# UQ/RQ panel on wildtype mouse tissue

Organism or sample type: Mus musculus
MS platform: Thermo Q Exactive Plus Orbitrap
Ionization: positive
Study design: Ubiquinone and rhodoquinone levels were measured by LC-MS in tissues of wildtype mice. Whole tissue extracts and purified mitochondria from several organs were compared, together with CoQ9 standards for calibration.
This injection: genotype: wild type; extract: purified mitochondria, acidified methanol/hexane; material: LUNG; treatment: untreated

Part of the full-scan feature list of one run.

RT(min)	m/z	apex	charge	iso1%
5.82	809.679	1.5e4	-	-
5.82	958.677	1.4e4	-	-
5.82	728.585	1.4e4	-	-
5.82	984.691	1.4e4	-	-
5.82	670.421	1.4e4	-	-
5.83	893.802	5.2e4	-	-
5.83	938.738	3.0e4	-	-
5.83	877.672	2.2e4	-	-
5.83	762.743	2.1e4	-	-
5.83	851.646	1.7e4	-	-
5.83	820.774	1.7e4	-	-
5.83	975.793	1.7e4	-	-
5.84	861.695	2.8e4	-	-
5.84	879.616	1.7e4	-	-
5.84	705.511	1.7e4	-	-
5.84	724.522	1.4e4	-	-
5.85	830.733	5.1e4	1	66
5.85	957.658	2.7e4	-	-
5.85	835.695	1.8e4	-	-
5.85	804.724	1.6e4	-	-
5.86	937.727	4.7e4	-	-
5.86	906.801	3.8e4	-	-
5.86	642.511	3.5e4	-	-
5.86	974.816	3.1e4	-	-
5.86	914.757	2.6e4	-	-
5.86	932.817	2.4e4	-	-
5.86	976.824	2.0e4	-	-
5.86	839.751	1.8e4	-	-
5.86	661.507	1.8e4	-	-
5.86	790.588	1.5e4	-	-
5.87	912.726	5.5e4	-	-
5.87	974.805	3.1e4	-	-
5.87	929.744	2.9e4	-	-
5.87	993.719	1.8e4	-	-
5.87	804.736	1.4e4	-	-
5.88	983.674	3.5e4	1	82
5.88	970.703	2.8e4	-	-
5.89	935.812	1.7e4	-	-
5.90	880.770	4.6e4	-	-
5.90	766.525	4.1e4	-	-
5.90	621.631	2.6e4	-	-
5.90	689.525	2.0e4	-	-
5.90	780.559	1.7e4	-	-
5.90	707.487	1.5e4	-	-
5.91	944.688	4.2e4	1	49
5.91	977.751	2.2e4	1	66
5.91	605.405	2.0e4	-	-
5.91	738.543	2.0e4	-	-
5.91	622.645	1.9e4	1	39
5.91	601.467	1.5e4	-	-
5.92	954.748	3.7e4	-	-
5.92	881.787	3.2e4	-	-
5.92	934.824	2.0e4	-	-
5.92	848.789	1.9e4	-	-
5.92	693.465	1.5e4	-	-
5.92	936.831	1.4e4	-	-
5.93	610.621	4.8e4	-	-
5.93	908.799	4.0e4	-	-
5.93	909.786	3.4e4	-	-
5.93	762.555	1.9e4	-	-
5.93	858.662	1.8e4	-	-
5.93	677.484	1.7e4	-	-
5.93	811.559	1.6e4	-	-
5.94	665.583	2.6e4	1	45
5.94	910.771	2.2e4	-	-
5.94	767.531	2.1e4	-	-
5.94	649.428	2.0e4	-	-
5.94	861.683	1.7e4	-	-
5.94	717.554	1.6e4	-	-
5.95	732.556	2.7e4	-	-
5.95	862.673	2.5e4	-	-
5.96	937.720	2.3e4	-	-
5.96	930.712	1.9e4	-	-
5.96	689.522	1.9e4	-	-
5.96	666.675	1.8e4	-	-
5.96	721.490	1.6e4	-	-
5.98	959.681	4.7e4	-	-
5.98	883.759	3.0e4	-	-
5.98	703.402	2.0e4	-	-
5.98	747.541	1.4e4	-	-
5.99	660.668	5.7e4	1	48
5.99	678.677	5.6e4	1	47
5.99	904.723	3.3e4	-	-
5.99	879.760	3.2e4	-	-
5.99	645.501	2.0e4	-	-
6.00	840.663	5.9e4	-	-
6.00	916.806	3.5e4	-	-
6.00	753.513	2.5e4	-	-
6.00	605.413	2.0e4	-	-
6.00	842.674	1.7e4	-	-
6.00	677.472	1.7e4	-	-
6.01	960.679	3.7e4	1	84
6.01	821.743	2.2e4	-	-
6.01	601.515	1.9e4	-	-
6.01	832.632	1.5e4	-	-
6.01	858.672	1.4e4	-	-
6.02	810.547	2.6e4	-	-
6.02	794.736	2.2e4	1	68
6.02	751.531	2.0e4	-	-
6.02	962.702	1.4e4	-	-
6.03	813.632	5.9e4	1	70
6.03	658.511	3.4e4	-	-
6.03	766.692	2.7e4	-	-
6.03	629.501	2.4e4	-	-
6.03	751.519	1.7e4	-	-
6.03	938.736	1.4e4	-	-
6.04	911.704	3.9e4	-	-
6.04	907.646	3.9e4	1	46
6.04	853.747	3.4e4	-	-
6.04	885.691	3.0e4	-	-
6.04	788.613	2.8e4	-	-
6.04	881.631	1.9e4	-	-
6.04	687.408	1.9e4	-	-
6.04	835.579	1.8e4	1	80
6.04	619.427	1.8e4	-	-
6.04	952.817	1.7e4	-	-
6.04	889.674	1.7e4	-	-
6.04	622.433	1.5e4	-	-
6.04	906.841	1.5e4	-	-
6.04	757.466	1.5e4	-	-
6.05	779.152	5.1e4	1	63
6.05	915.728	3.4e4	-	-
6.05	874.781	3.3e4	-	-
6.05	841.665	3.1e4	-	-
6.05	787.623	3.1e4	-	-
6.05	677.484	1.9e4	-	-
6.05	863.626	1.5e4	-	-
6.06	611.613	2.2e4	-	-
6.06	638.644	1.8e4	-	-
6.06	633.454	1.4e4	-	-
6.07	941.737	2.8e4	-	-
6.07	862.760	2.5e4	1	59
6.07	649.427	1.9e4	-	-
6.07	879.601	1.8e4	1	53
6.07	705.511	1.7e4	-	-
6.07	651.652	1.4e4	-	-
6.08	688.524	3.7e4	-	-
6.08	909.659	2.6e4	-	-
6.08	656.524	1.8e4	-	-
6.08	693.455	1.8e4	-	-
6.08	910.807	1.6e4	-	-
6.08	858.648	1.5e4	-	-
6.08	855.763	1.5e4	1	64
6.09	836.738	3.1e4	1	64
6.09	887.711	2.0e4	-	-
6.09	931.705	1.6e4	-	-
6.10	908.799	2.6e4	-	-
6.10	882.783	2.1e4	-	-
6.10	838.765	1.9e4	-	-
6.10	868.691	1.9e4	-	-
6.10	617.481	1.5e4	-	-
6.11	919.696	3.7e4	-	-
6.11	810.686	3.4e4	-	-
6.11	762.565	1.9e4	-	-
6.11	689.522	1.7e4	-	-
6.11	601.466	1.4e4	-	-
6.13	939.741	3.6e4	1	65
6.13	941.721	2.5e4	-	-
6.13	631.543	2.3e4	-	-
6.13	946.853	2.3e4	-	-
6.13	946.709	2.2e4	-	-
6.13	874.786	2.2e4	-	-
6.13	935.685	2.0e4	-	-
6.13	761.587	1.5e4	-	-
6.14	951.825	3.1e4	-	-
6.14	914.734	2.9e4	-	-
6.14	915.718	2.9e4	-	-
6.14	930.729	1.7e4	-	-
6.14	790.761	1.5e4	-	-
6.14	938.744	1.5e4	-	-
6.15	732.564	2.4e4	-	-
6.15	887.698	1.7e4	-	-
6.15	725.679	1.5e4	1	40
6.15	639.421	1.4e4	-	-
6.16	894.813	3.8e4	-	-
6.16	725.689	2.1e4	1	30
6.16	638.652	1.8e4	-	-
6.16	947.850	1.7e4	-	-
6.16	721.725	1.5e4	-	-
6.17	920.854	5.8e4	-	-
6.17	731.495	2.2e4	-	-
6.17	850.685	1.8e4	-	-
6.17	744.580	1.6e4	-	-
6.18	610.627	5.3e4	-	-
6.18	974.818	4.4e4	1	81
6.18	900.781	3.4e4	-	-
6.18	892.665	3.1e4	-	-
6.18	634.569	2.8e4	1	47
6.18	937.719	2.5e4	-	-
6.18	995.729	2.2e4	-	-
6.19	979.777	2.8e4	1	72
6.19	720.732	2.3e4	-	-
6.19	947.703	1.6e4	-	-
6.19	888.539	1.4e4	1	87
6.20	772.640	2.8e4	-	-
6.20	866.650	2.2e4	-	-
6.20	982.278	1.9e4	-	-
6.20	764.559	1.4e4	-	-
6.21	905.702	3.0e4	-	-
6.21	721.498	1.6e4	-	-
6.22	682.608	1.4e4	-	-
6.22	687.547	1.4e4	-	-
6.23	884.783	5.9e4	-	-
6.23	832.751	4.8e4	1	66
6.23	886.810	2.0e4	-	-
6.24	863.714	5.2e4	-	-
6.24	879.686	3.2e4	-	-
6.24	885.769	3.2e4	-	-
6.24	806.729	2.7e4	1	66
6.24	911.698	2.5e4	-	-
6.24	837.701	2.4e4	-	-
6.24	835.567	2.2e4	-	-
6.24	947.717	2.0e4	-	-
6.25	771.638	4.6e4	-	-
6.25	880.713	4.6e4	1	60
6.25	889.722	3.3e4	-	-
6.25	907.664	2.7e4	1	52
6.25	631.546	2.7e4	-	-
6.25	931.718	1.6e4	-	-
6.25	608.564	1.5e4	-	-
6.25	732.727	1.5e4	1	54
6.25	797.729	1.4e4	-	-
6.25	819.591	1.4e4	-	-
6.25	725.680	1.4e4	-	-
6.26	853.664	3.0e4	-	-
6.26	864.706	2.8e4	-	-
6.26	645.500	2.2e4	-	-
6.26	649.431	2.1e4	-	-
6.26	804.607	1.4e4	-	-
6.26	787.615	1.4e4	-	-
6.27	714.589	3.9e4	1	55
6.28	732.558	3.0e4	-	-
6.28	914.757	1.8e4	-	-
6.28	728.588	1.6e4	-	-
6.28	652.579	1.6e4	-	-
6.29	971.731	5.5e4	-	-
6.29	642.497	2.5e4	-	-
6.29	838.720	1.5e4	-	-
6.29	973.733	1.4e4	-	-
6.30	613.553	1.9e4	-	-
6.30	762.560	1.8e4	-	-
6.31	985.694	3.6e4	1	75
6.31	976.826	2.2e4	-	-
6.31	624.603	1.9e4	-	-
6.31	727.581	1.7e4	-	-
6.31	656.521	1.6e4	-	-
6.31	934.851	1.4e4	-	-
6.32	692.616	5.1e4	-	-
6.32	742.620	2.6e4	1	52
6.32	731.491	2.2e4	-	-
6.32	976.837	2.0e4	-	-
6.32	941.747	1.7e4	-	-
6.32	791.560	1.6e4	-	-
6.32	932.869	1.4e4	-	-
6.32	740.603	1.4e4	-	-
6.33	939.762	2.7e4	-	-
6.34	908.815	1.7e4	-	-
6.35	642.607	2.9e4	-	-
6.35	979.790	1.5e4	-	-
6.36	913.736	3.7e4	-	-
6.36	608.609	2.4e4	-	-
6.37	667.611	4.7e4	-	-
6.37	626.579	3.4e4	-	-
6.37	931.737	2.2e4	-	-
6.38	686.415	4.6e4	-	-
6.38	636.592	3.7e4	-	-
6.38	732.553	2.8e4	-	-
6.38	655.610	2.6e4	1	23
6.38	760.579	2.4e4	-	-
6.38	693.623	2.2e4	-	-
6.38	885.699	2.1e4	-	-
6.38	739.697	2.0e4	-	-
6.38	618.629	2.0e4	-	-
6.38	677.472	1.9e4	-	-
6.38	941.763	1.7e4	-	-
6.38	793.576	1.7e4	-	-
6.38	746.567	1.6e4	-	-
6.38	883.679	1.4e4	-	-
6.38	721.498	1.4e4	-	-
6.38	684.566	1.4e4	-	-
6.39	961.695	5.6e4	1	84
6.39	909.667	3.4e4	-	-
6.39	679.477	2.8e4	-	-
6.39	915.737	2.2e4	-	-
6.39	689.524	2.1e4	-	-
6.39	659.510	1.7e4	-	-
6.39	726.457	1.5e4	-	-
6.40	717.712	2.0e4	1	50
6.40	762.767	1.7e4	1	47
6.41	602.523	3.3e4	-	-
6.41	730.709	1.7e4	-	-
6.41	647.458	1.6e4	-	-
6.42	881.766	3.4e4	1	44
6.43	734.742	4.1e4	1	59
6.43	881.780	2.8e4	-	-
6.43	673.528	2.1e4	-	-
6.43	775.577	1.8e4	-	-
6.43	746.556	1.8e4	-	-
6.43	744.585	1.7e4	1	60
6.43	648.470	1.7e4	-	-
6.43	693.469	1.5e4	-	-
6.43	656.519	1.4e4	-	-
6.44	625.399	4.3e4	-	-
6.44	615.623	3.6e4	-	-
6.44	605.413	2.3e4	-	-
6.44	767.521	2.2e4	-	-
6.44	687.402	1.9e4	-	-
6.44	790.586	1.7e4	-	-
6.44	631.546	1.6e4	-	-
6.44	967.659	1.5e4	-	-
6.44	854.583	1.4e4	-	-
6.45	880.755	5.8e4	-	-
6.45	855.752	3.7e4	1	55
6.45	660.494	2.8e4	-	-
6.45	902.813	2.5e4	-	-
6.45	650.642	1.9e4	1	43
6.45	744.576	1.9e4	1	55
6.45	835.584	1.5e4	-	-
6.46	810.550	2.8e4	-	-
6.47	617.467	2.2e4	-	-
6.47	774.450	2.1e4	1	50
6.47	650.436	1.8e4	-	-
6.47	829.729	1.5e4	-	-
6.47	757.471	1.4e4	-	-
6.48	909.676	4.2e4	-	-
6.48	800.686	3.6e4	-	-
6.48	854.727	2.6e4	-	-
6.48	885.685	2.5e4	-	-
6.48	642.610	2.2e4	-	-
6.48	913.720	1.9e4	-	-
6.48	792.573	1.9e4	-	-
6.48	619.432	1.9e4	-	-
6.48	938.693	1.7e4	-	-
6.48	793.588	1.6e4	-	-
6.48	674.502	1.5e4	-	-
6.48	907.663	1.4e4	-	-
6.49	636.587	4.1e4	-	-
6.49	642.496	3.2e4	-	-
6.49	713.443	2.9e4	-	-
6.49	910.663	2.7e4	-	-
6.49	835.572	2.3e4	-	-
6.49	753.507	2.3e4	-	-
6.49	631.627	2.2e4	-	-
6.49	933.689	2.1e4	-	-
6.49	609.599	1.9e4	-	-
6.49	693.451	1.9e4	-	-
6.49	858.661	1.8e4	-	-
6.49	811.562	1.6e4	-	-
6.49	797.538	1.6e4	-	-
6.49	633.454	1.4e4	-	-
6.49	726.466	1.4e4	-	-
6.50	815.655	5.4e4	1	63
6.50	608.603	2.7e4	-	-
6.52	799.682	5.9e4	-	-
6.52	823.756	2.4e4	-	-
6.52	666.464	1.5e4	-	-
6.53	855.762	1.7e4	-	-
6.53	738.545	1.4e4	-	-
6.54	654.608	5.1e4	-	-
6.54	911.674	2.4e4	-	-
6.55	636.599	4.0e4	1	49
6.55	936.674	3.5e4	-	-
6.55	753.518	2.1e4	-	-
6.55	850.783	1.8e4	-	-
6.55	731.499	1.6e4	-	-
6.56	670.625	4.6e4	-	-
6.56	686.626	3.9e4	-	-
6.56	883.655	2.4e4	-	-
6.56	871.731	1.9e4	-	-
6.56	944.758	1.9e4	-	-
6.56	863.615	1.6e4	-	-
6.56	673.529	1.5e4	-	-
6.56	746.569	1.5e4	-	-
6.56	749.541	1.5e4	-	-
6.57	732.557	3.1e4	-	-
6.57	614.486	3.0e4	-	-
6.57	748.549	2.5e4	-	-
6.57	788.611	2.3e4	-	-
6.58	624.598	2.9e4	1	38
6.58	941.753	2.2e4	-	-
6.58	609.607	2.1e4	-	-
6.58	762.561	2.0e4	-	-
6.58	918.701	1.6e4	-	-
6.59	698.664	2.4e4	-	-
6.60	664.621	4.5e4	1	48
6.60	695.638	3.6e4	-	-
6.60	871.722	1.7e4	-	-
6.61	957.779	2.7e4	-	-
6.61	987.712	2.4e4	-	-
6.61	883.666	2.1e4	-	-
6.61	761.581	1.5e4	-	-
6.62	792.584	2.2e4	-	-
6.62	870.718	1.9e4	-	-
6.63	652.633	2.6e4	1	46
6.63	731.490	2.5e4	-	-
6.63	642.606	2.3e4	-	-
6.63	928.832	1.9e4	-	-
6.63	979.856	1.4e4	-	-
6.64	682.635	4.5e4	1	52
6.64	698.658	3.0e4	-	-
